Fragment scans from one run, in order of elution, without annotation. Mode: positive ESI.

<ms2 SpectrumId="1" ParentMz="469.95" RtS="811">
<mzs>86.059 112.076 124.079 434.152 435.153 436.161 441.171 441.177 442.192 443.185 445.149 446.172 447.130 447.136 447.189 449.142 449.157 451.156 451.191 453.212 456.215 458.178 459.155 459.267 462.178 463.183 463.195 465.152 467.180 468.170</mzs>
<intensities>699 640 791 614 678 619 647 654 723 863 813 699 710 627 859 619 706 640 730 632 999 894 708 717 639 643 640 634 684 627</intensities>
</ms2>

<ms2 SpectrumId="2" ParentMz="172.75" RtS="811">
<mzs>55.053 56.942 58.063 58.065 59.047 61.082 65.037 70.064 72.936 77.036 77.038 79.051 79.054 81.066 81.069 91.052 93.068 97.967 98.061 103.053 105.068 107.046 107.052 115.051 115.054 117.069 119.082 128.058 128.061 129.067 129.070 135.040 135.045 141.066 169.070 169.075</mzs>
<intensities>690 580 412 440 369 460 442 454 448 676 626 451 605 435 354 999 454 484 427 376 698 547 425 856 707 436 396 448 415 340 391 728 867 339 354 407</intensities>
</ms2>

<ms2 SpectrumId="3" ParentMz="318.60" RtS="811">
<mzs>70.064 98.059 105.069 121.061 123.077 124.074 131.083 133.061 147.076 147.080 152.100 152.109 173.088 183.114 185.093 211.112 213.090 227.107 231.100 237.157 238.136 238.149 261.098 261.104 261.109 262.101 281.176 281.181 287.154 307.160 307.165 307.175 308.157 308.167 315.134 316.186</mzs>
<intensities>72 74 69 70 69 68 107 80 68 99 69 80 75 70 74 105 84 91 77 109 156 69 114 131 100 107 136 156 89 999 911 172 190 179 118 79</intensities>
</ms2>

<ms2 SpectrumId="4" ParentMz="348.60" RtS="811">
<mzs>61.084 135.081 147.080 173.095 177.068 177.089 213.126 215.107 219.055 221.069 221.078 233.065 247.085 247.094 261.100 261.107 262.099 262.106 271.123 272.130 273.104 273.136 299.152 319.157 319.164 320.166 320.173 321.181 322.173 322.181 322.196 323.172 323.180 323.185 331.127 345.186</mzs>
<intensities>32 23 21 20 19 19 26 21 28 33 23 20 24 21 720 663 70 117 20 21 22 19 39 37 38 25 22 999 102 152 23 28 23 21 20 21</intensities>
</ms2>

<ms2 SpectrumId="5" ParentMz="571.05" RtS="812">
<mzs>512.317 512.327 513.160 513.179 513.220 513.226 513.255 515.197 515.207 515.235 521.189 521.215 525.248 527.245 530.315 530.325 530.331 530.347 531.182 531.324 531.331 531.337 531.347 541.145 543.205 547.145 548.216 550.154 550.229 551.168 552.299 552.309 555.160 558.185 567.253</mzs>
<intensities>319 230 323 321 229 290 253 223 239 234 322 261 236 305 379 999 703 280 287 232 234 472 225 226 288 288 262 269 259 233 409 662 225 280 248</intensities>
</ms2>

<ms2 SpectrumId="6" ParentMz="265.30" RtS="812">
<mzs>67.055 70.063 70.067 105.068 105.071 117.067 119.082 120.082 121.062 128.059 131.084 133.098 135.078 141.062 141.066 141.071 142.075 143.082 145.062 145.098 145.101 147.078 155.087 157.097 159.074 159.078 161.096 169.099 171.084 171.117 173.093 173.097 185.097 189.089 206.116 257.123</mzs>
<intensities>357 999 475 716 332 347 405 468 336 336 589 347 425 530 504 358 371 511 374 498 479 388 386 431 336 423 363 410 404 362 436 345 359 366 420 341</intensities>
</ms2>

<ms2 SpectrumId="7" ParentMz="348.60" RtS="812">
<mzs>109.063 119.084 121.062 135.078 137.059 147.083 159.078 164.069 169.099 173.093 185.093 199.106 201.092 219.051 219.055 229.123 231.098 247.090 255.103 261.104 262.103 262.108 271.140 319.159 319.169 321.176 321.181 321.196 322.176 322.183 322.191 333.133 335.150 337.171 341.142 344.183</mzs>
<intensities>49 58 62 58 55 61 70 52 54 53 51 56 62 67 54 58 52 55 50 810 97 116 62 62 70 953 999 136 155 189 107 53 50 51 50 56</intensities>
</ms2>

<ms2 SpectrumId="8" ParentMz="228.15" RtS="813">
<mzs>55.054 69.033 77.037 79.053 91.054 93.069 98.059 105.069 107.049 107.084 115.050 115.053 117.066 117.070 119.084 119.087 121.062 124.074 128.061 129.068 129.072 131.083 131.086 131.089 133.100 135.076 140.070 141.067 142.076 143.084 145.096 145.099 145.103 147.081 159.082 173.093</mzs>
<intensities>522 420 506 640 954 885 632 999 420 542 570 619 522 502 939 529 810 433 601 681 463 842 758 472 478 559 437 543 465 628 436 432 427 464 426 424</intensities>
</ms2>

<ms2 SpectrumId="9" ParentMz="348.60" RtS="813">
<mzs>86.059 109.064 119.081 121.064 123.041 124.074 131.087 147.081 159.075 161.098 162.092 165.089 169.097 173.095 177.089 185.095 189.087 195.115 197.091 201.088 213.124 217.123 227.101 237.090 251.138 261.100 261.107 301.108 321.169 321.176 321.191 322.179 322.189 331.161 339.136 339.149</mzs>
<intensities>400 381 284 299 471 298 291 291 385 303 290 320 302 413 348 302 389 327 295 330 289 301 308 300 287 945 544 292 512 999 287 424 326 287 285 298</intensities>
</ms2>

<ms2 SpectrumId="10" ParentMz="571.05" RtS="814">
<mzs>512.311 512.317 512.324 512.330 512.336 513.208 516.122 516.237 521.231 524.200 525.149 525.184 525.258 529.220 529.226 530.309 530.325 530.331 530.341 530.351 530.360 531.328 531.337 531.344 531.350 533.132 533.138 545.167 546.111 549.216 552.300 552.313 552.319 552.346 553.310 553.320</mzs>
<intensities>288 731 870 466 371 255 263 253 242 317 372 261 303 261 272 303 879 921 954 541 243 409 509 539 324 303 269 285 251 274 312 999 789 270 308 290</intensities>
</ms2>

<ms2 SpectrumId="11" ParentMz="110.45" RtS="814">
<mzs>51.021 51.024 53.038 53.040 53.938 55.052 55.054 55.934 56.941 57.934 58.064 59.072 59.930 60.984 62.928 62.930 65.036 65.038 67.054 67.933 67.936 69.031 69.033 70.063 71.927 71.930 72.936 77.038 79.051 79.054 79.939 79.941 80.047 81.937 89.939 91.052</mzs>
<intensities>44 50 44 57 44 57 38 999 198 186 982 271 85 55 67 51 52 74 44 49 57 66 53 55 71 72 348 103 41 39 29 37 78 826 31 79</intensities>
</ms2>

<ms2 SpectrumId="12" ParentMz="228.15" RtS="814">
<mzs>55.053 70.064 77.037 79.053 81.069 91.054 93.069 95.084 103.053 105.068 107.049 107.084 109.063 111.042 115.051 117.066 119.085 121.061 121.064 123.079 124.074 128.061 129.068 129.071 131.084 133.101 135.081 142.078 143.082 145.099 147.079 150.055 157.097 159.081 161.092 161.096</mzs>
<intensities>418 355 547 504 386 999 895 398 366 991 482 478 361 369 697 507 655 498 624 504 395 572 757 455 442 448 437 386 449 382 379 367 386 358 369 370</intensities>
</ms2>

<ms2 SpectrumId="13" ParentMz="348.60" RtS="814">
<mzs>86.058 109.064 112.074 121.061 124.071 131.083 147.079 152.069 157.097 163.071 171.078 173.095 175.077 177.053 185.093 199.110 201.090 204.102 217.086 241.119 253.120 257.118 261.100 261.104 261.109 299.126 321.171 321.176 322.178 322.183 327.083 330.142 330.150 332.147 337.127 339.133</mzs>
<intensities>391 336 354 370 373 357 408 340 375 354 346 488 346 428 347 499 372 331 346 417 350 391 713 533 636 331 999 921 546 636 339 336 366 361 380 365</intensities>
</ms2>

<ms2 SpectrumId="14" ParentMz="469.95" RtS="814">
<mzs>124.073 337.137 433.161 434.149 434.155 435.147 435.156 437.187 437.226 437.234 438.213 438.224 439.165 439.177 439.212 440.154 444.184 445.202 445.279 446.151 447.213 448.140 448.178 450.202 454.214 456.182 460.173 461.182 464.181 464.190 464.196 464.214 465.195 465.213 466.164 467.219</mzs>
<intensities>224 345 226 227 232 228 256 263 255 324 424 260 260 255 330 292 398 223 267 302 277 280 231 248 222 224 239 230 249 683 999 367 345 270 242 246</intensities>
</ms2>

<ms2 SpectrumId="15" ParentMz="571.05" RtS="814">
<mzs>287.173 512.314 512.320 512.330 512.336 516.134 517.222 518.184 523.242 527.203 527.245 530.321 530.331 530.344 531.195 531.318 531.334 531.344 532.150 533.190 533.216 534.253 535.192 547.243 551.221 552.293 552.299 552.309 552.319 552.332 552.339 553.306 553.313 553.323 555.160 568.283</mzs>
<intensities>219 354 293 314 226 205 203 275 265 201 297 663 999 464 217 229 417 391 214 225 201 201 222 226 208 201 257 500 538 313 231 239 200 198 232 235</intensities>
</ms2>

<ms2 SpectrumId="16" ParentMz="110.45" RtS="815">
<mzs>51.022 51.025 53.036 53.039 53.938 55.053 55.933 56.941 57.934 58.064 59.072 59.925 59.930 60.984 62.928 65.037 66.032 67.052 67.054 67.932 67.934 69.033 70.064 70.939 71.927 71.930 72.937 77.036 79.053 79.940 80.048 81.937 82.936 91.052 93.043 95.951</mzs>
<intensities>48 32 32 45 50 63 734 175 210 999 285 26 67 45 67 64 27 26 34 39 37 38 39 27 65 55 579 101 53 41 63 654 26 63 31 33</intensities>
</ms2>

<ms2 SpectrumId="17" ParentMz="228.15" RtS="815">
<mzs>55.054 77.037 79.053 91.050 91.052 93.069 105.068 107.084 109.064 115.050 115.053 117.070 119.047 119.084 119.087 121.059 121.065 123.079 128.057 128.062 129.068 131.083 133.099 135.078 135.081 141.066 142.075 142.078 143.084 145.065 145.098 145.103 155.084 157.099 159.080 173.095</mzs>
<intensities>439 620 729 454 936 846 999 506 344 381 382 533 342 920 561 420 526 378 381 449 559 655 409 364 408 409 375 362 564 390 408 383 354 473 354 465</intensities>
</ms2>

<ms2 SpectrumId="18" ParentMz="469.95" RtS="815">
<mzs>124.074 150.091 337.137 435.156 436.158 436.164 437.187 437.199 437.214 437.220 437.229 437.237 437.249 438.242 440.146 442.204 443.152 444.163 446.183 448.125 449.204 450.187 450.231 451.188 453.126 453.194 453.200 453.209 455.145 458.133 459.176 464.199 464.205 464.223 465.192 465.198</mzs>
<intensities>300 299 364 280 322 311 379 286 321 445 545 723 392 275 271 271 274 277 276 279 268 386 283 284 281 375 253 282 280 367 283 858 999 255 275 436</intensities>
</ms2>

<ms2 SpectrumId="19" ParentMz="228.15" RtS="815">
<mzs>55.052 69.034 77.037 79.054 83.051 91.052 93.069 105.069 107.049 107.082 109.064 111.044 115.051 115.054 117.067 117.070 119.082 119.087 120.079 121.064 123.077 128.062 129.068 131.083 133.096 135.080 135.088 141.069 143.084 145.098 147.081 150.052 159.083 161.094 165.052 173.095</mzs>
<intensities>363 330 492 548 307 999 822 714 329 305 410 369 341 509 346 406 556 316 296 441 292 556 400 380 290 441 296 292 365 359 350 291 296 356 333 365</intensities>
</ms2>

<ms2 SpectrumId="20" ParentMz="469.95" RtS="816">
<mzs>124.076 433.170 435.173 435.197 437.147 437.205 437.235 438.139 438.222 438.230 438.236 438.242 438.251 439.171 442.171 443.146 447.166 447.181 448.179 449.154 449.181 449.205 449.216 451.168 453.204 453.212 455.142 455.154 459.195 462.184 464.181 464.193 464.202 465.198 465.204 465.228</mzs>
<intensities>111 109 156 119 104 105 999 99 115 172 173 138 98 110 98 107 114 100 115 102 104 97 97 97 130 128 122 100 97 107 110 321 280 138 130 114</intensities>
</ms2>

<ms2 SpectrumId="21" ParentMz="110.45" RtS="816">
<mzs>51.021 53.038 53.937 55.053 55.934 56.941 57.934 58.064 59.071 59.928 59.930 60.986 62.927 65.037 67.050 67.054 67.056 67.934 67.936 69.033 69.045 70.064 71.929 72.936 77.037 77.042 79.053 79.940 80.048 81.937 91.051 91.055 93.043 95.953 97.967 105.069</mzs>
<intensities>62 73 60 67 917 168 224 999 296 75 72 67 89 73 35 41 33 50 34 36 31 59 90 403 163 58 48 47 111 848 59 45 39 33 31 31</intensities>
</ms2>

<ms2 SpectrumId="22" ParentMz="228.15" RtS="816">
<mzs>55.052 55.054 77.036 77.038 79.053 81.067 91.052 93.069 103.052 105.067 107.049 107.084 115.051 115.054 117.066 117.070 119.082 119.089 121.062 121.065 128.061 129.064 129.068 131.084 133.101 135.088 135.091 141.069 142.075 143.082 143.087 145.101 159.080 161.092 165.051 192.980</mzs>
<intensities>543 420 419 466 706 369 999 850 344 901 388 444 492 435 407 369 525 381 525 567 563 436 625 709 419 367 416 408 382 387 404 411 430 364 379 476</intensities>
</ms2>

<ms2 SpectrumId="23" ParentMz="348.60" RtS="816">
<mzs>86.059 109.066 124.073 135.080 145.099 159.115 171.078 173.091 189.089 209.098 213.092 235.078 235.082 236.080 236.088 245.114 248.124 249.131 249.144 296.193 296.200 302.176 321.164 321.169 321.174 321.181 322.178 323.167 323.175 323.182 340.173 340.189 340.194 340.204 341.189 341.194</mzs>
<intensities>30 36 43 36 34 31 31 38 32 41 30 137 161 32 33 30 33 108 36 109 183 46 59 89 117 65 999 45 121 209 45 255 230 46 58 51</intensities>
</ms2>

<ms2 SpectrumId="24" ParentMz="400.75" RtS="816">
<mzs>86.059 89.059 98.059 133.085 147.081 164.069 177.108 177.113 185.093 191.067 297.107 309.146 375.135 375.148 375.154 375.167 375.175 375.184 375.189 376.177 377.114 379.134 381.154 382.183 383.210 384.170 386.192 386.200 387.147 387.178 389.172 390.181 390.192 391.174 391.221 393.190</mzs>
<intensities>207 999 229 953 186 174 255 242 250 174 207 193 182 178 200 196 207 195 258 180 178 205 181 179 205 199 192 188 225 207 195 177 176 213 179 186</intensities>
</ms2>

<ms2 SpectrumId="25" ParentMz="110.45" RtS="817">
<mzs>51.022 53.037 53.039 53.041 53.937 55.052 55.934 56.048 56.940 57.934 58.064 59.072 59.929 59.932 60.986 62.927 62.930 65.039 67.053 67.933 70.062 70.066 70.940 71.929 72.936 77.037 79.051 80.047 80.052 81.937 89.937 91.051 91.056 95.949 95.951 98.959</mzs>
<intensities>61 69 48 34 51 46 963 49 205 220 999 376 96 58 62 60 60 69 51 55 52 37 32 79 614 123 51 74 39 811 31 74 54 38 30 38</intensities>
</ms2>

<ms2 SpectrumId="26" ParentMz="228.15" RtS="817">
<mzs>55.053 67.054 77.036 77.038 79.051 79.054 91.052 93.068 105.067 105.069 107.085 109.064 115.050 115.053 117.069 119.084 120.077 121.061 121.065 128.059 128.062 129.067 131.083 133.101 135.081 135.089 141.067 141.071 142.075 143.082 143.085 150.054 159.078 163.082 192.978 192.983</mzs>
<intensities>643 335 361 348 578 614 861 589 738 789 394 347 365 392 404 547 418 473 360 382 352 460 545 328 334 613 406 333 468 333 337 329 377 388 999 592</intensities>
</ms2>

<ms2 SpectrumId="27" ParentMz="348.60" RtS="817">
<mzs>208.092 208.096 209.102 235.080 236.082 236.086 248.122 248.126 249.133 250.131 250.136 295.188 295.193 296.200 297.199 297.203 302.173 302.181 321.174 322.178 323.182 324.182 324.187 339.180 339.185 340.189 341.181 341.189 341.197</mzs>
<intensities>19 13 22 145 19 16 14 14 71 12 21 12 12 139 19 25 18 11 72 999 181 16 16 20 16 263 13 39 38</intensities>
</ms2>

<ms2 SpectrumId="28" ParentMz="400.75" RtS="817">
<mzs>86.058 89.058 95.049 97.062 109.064 133.083 149.056 151.075 175.077 177.106 177.109 177.113 177.117 201.090 221.132 221.138 225.091 243.099 253.120 374.135 375.192 376.144 376.150 377.128 377.166 377.177 378.192 381.151 381.193 384.189 389.133 391.146 393.162 394.148 394.201 396.168</mzs>
<intensities>108 999 136 93 105 801 105 128 113 150 280 233 133 103 95 105 93 98 100 91 117 112 99 112 120 95 91 99 141 120 91 129 103 98 93 106</intensities>
</ms2>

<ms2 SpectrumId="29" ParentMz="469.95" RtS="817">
<mzs>86.058 133.085 433.161 435.121 435.165 436.178 436.202 437.238 438.216 438.227 438.236 438.245 438.254 439.239 442.210 447.148 448.176 449.190 450.163 451.153 453.180 453.198 453.203 453.209 453.218 454.205 454.214 463.180 464.178 464.190 464.202 464.208 464.214 465.195 466.207 467.126</mzs>
<intensities>58 91 77 63 83 60 54 999 65 141 214 137 99 52 52 52 67 69 53 56 55 88 109 99 59 57 51 51 59 63 75 86 70 63 56 54</intensities>
</ms2>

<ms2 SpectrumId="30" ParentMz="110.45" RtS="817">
<mzs>51.022 51.938 53.040 53.937 53.939 55.052 55.934 56.050 56.941 57.934 58.064 59.072 59.930 60.985 62.928 65.038 67.052 67.054 67.934 67.936 70.063 70.066 71.929 72.936 77.037 79.053 79.940 80.049 81.937 91.051 91.054 95.953 95.955 97.967 105.069 108.077</mzs>
<intensities>74 49 61 59 50 55 925 49 223 263 999 326 80 74 81 61 31 47 54 33 53 50 114 461 154 44 45 88 928 73 66 36 32 38 35 36</intensities>
</ms2>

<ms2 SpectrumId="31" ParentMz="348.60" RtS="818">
<mzs>208.092 209.102 235.082 236.084 248.126 249.131 250.136 250.140 295.193 296.200 297.203 302.173 321.174 322.178 323.182 324.180 324.185 339.185 340.191 341.189 341.194</mzs>
<intensities>14 19 132 15 14 81 15 11 13 169 26 15 71 999 154 11 13 17 254 33 47</intensities>
</ms2>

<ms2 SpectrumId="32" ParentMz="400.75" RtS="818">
<mzs>86.059 89.059 111.042 121.062 133.085 147.078 161.094 177.109 177.113 213.128 372.144 372.150 374.162 374.197 375.151 375.178 375.186 377.122 377.155 378.153 382.166 382.174 383.188 385.158 386.192 389.147 389.166 390.156 390.189 390.200 390.208 393.151 394.153 394.176 397.175 397.186</mzs>
<intensities>188 999 242 183 703 217 192 280 218 175 181 192 270 213 178 319 187 180 176 175 225 190 179 193 195 175 211 187 188 195 195 175 176 179 183 209</intensities>
</ms2>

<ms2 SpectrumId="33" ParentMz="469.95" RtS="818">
<mzs>124.076 350.118 435.156 437.135 437.191 437.199 437.235 438.221 438.227 438.236 438.242 438.248 439.145 439.165 440.178 441.133 444.163 447.210 449.193 451.215 451.221 453.168 453.177 453.206 453.221 456.170 459.131 463.165 464.175 464.184 464.199 464.205 464.211 464.220 465.207 466.188</mzs>
<intensities>81 103 116 90 87 99 999 120 163 194 323 116 100 86 95 99 80 84 85 83 94 86 81 131 86 79 80 109 133 93 258 169 165 95 152 79</intensities>
</ms2>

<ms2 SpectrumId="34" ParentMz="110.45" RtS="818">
<mzs>51.023 53.038 53.938 54.945 55.053 55.934 56.941 57.934 58.064 59.072 59.930 60.985 62.928 65.038 67.053 67.933 67.935 69.033 70.064 71.927 71.930 72.936 77.036 77.042 79.051 79.054 79.941 80.048 81.937 82.938 83.935 91.052 91.057 97.965 97.971 99.946</mzs>
<intensities>45 59 50 25 54 852 197 239 999 358 70 52 65 60 44 36 37 25 67 88 57 340 106 50 45 49 35 67 756 28 35 61 34 33 26 34</intensities>
</ms2>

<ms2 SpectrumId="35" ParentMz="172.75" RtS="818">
<mzs>56.941 72.937 77.037 79.053 79.055 91.052 103.052 105.067 107.046 112.062 113.068 115.053 119.067 120.074 131.068 132.021 132.073 133.030 134.037 135.042 138.065 139.070 139.074 140.079 141.079 141.082 151.072 151.075 152.079 153.083 158.074 158.077 159.083 167.090 167.093 168.095</mzs>
<intensities>128 98 192 144 118 280 113 205 151 110 131 178 105 339 184 188 120 131 105 261 234 190 145 999 133 164 250 283 444 107 116 158 245 404 388 111</intensities>
</ms2>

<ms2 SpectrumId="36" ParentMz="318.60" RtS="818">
<mzs>109.066 121.061 133.083 135.076 135.080 157.099 159.076 159.080 163.073 163.085 175.073 177.087 181.096 181.104 185.095 187.108 189.087 203.108 211.114 213.124 213.133 215.103 234.072 234.076 235.078 236.082 236.091 302.173 302.183 307.145 307.153 307.160 308.160 311.169 316.194 316.199</mzs>
<intensities>57 57 57 61 62 57 71 56 62 72 61 84 220 90 82 59 63 54 65 56 61 57 71 86 999 185 95 103 102 62 129 154 55 64 57 54</intensities>
</ms2>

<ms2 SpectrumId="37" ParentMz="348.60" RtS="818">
<mzs>208.094 209.100 233.104 235.082 236.082 236.086 248.126 249.131 250.136 295.193 296.200 297.206 302.171 302.178 321.174 322.181 323.182 324.185 324.190 339.180 340.189 341.191</mzs>
<intensities>21 25 13 202 19 20 20 117 21 16 225 29 21 13 109 999 195 15 14 24 356 57</intensities>
</ms2>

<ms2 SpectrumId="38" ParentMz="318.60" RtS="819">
<mzs>119.082 143.079 143.084 161.092 161.096 163.076 163.082 163.085 163.091 165.090 173.093 177.051 181.096 182.095 187.071 195.121 201.086 205.084 211.108 215.107 234.067 234.072 234.076 235.078 236.080 236.086 236.091 241.082 302.159 302.169 302.173 307.148 307.155 307.160 307.165</mzs>
<intensities>55 56 53 52 47 69 120 159 81 49 48 49 435 55 48 63 57 55 49 70 63 92 124 999 133 119 88 67 49 99 95 72 90 115 71</intensities>
</ms2>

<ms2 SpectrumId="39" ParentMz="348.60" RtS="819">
<mzs>206.078 208.092 209.100 233.102 233.106 235.080 236.084 248.126 249.133 250.138 295.193 296.200 297.203 302.171 321.174 322.178 323.182 324.185 339.185 340.189 341.191</mzs>
<intensities>11 23 23 13 15 214 21 21 115 21 20 250 30 21 137 999 174 15 36 358 62</intensities>
</ms2>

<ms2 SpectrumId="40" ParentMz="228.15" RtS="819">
<mzs>55.052 55.054 77.036 79.051 79.054 81.070 91.054 93.069 105.068 107.047 107.082 107.085 109.063 115.050 117.067 119.082 119.087 121.062 122.058 128.061 128.064 129.065 131.083 131.086 135.075 135.080 135.089 142.076 145.101 147.074 147.078 161.096 163.073 163.076 163.083 192.980</mzs>
<intensities>599 475 522 700 734 414 999 772 958 452 442 420 428 454 588 602 428 579 658 449 379 539 451 495 396 366 803 423 393 396 436 400 465 485 493 977</intensities>
</ms2>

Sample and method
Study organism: Water
Method: in-house method, reversed-phase LC-HRMS
Material: drinking water passive sampler extract
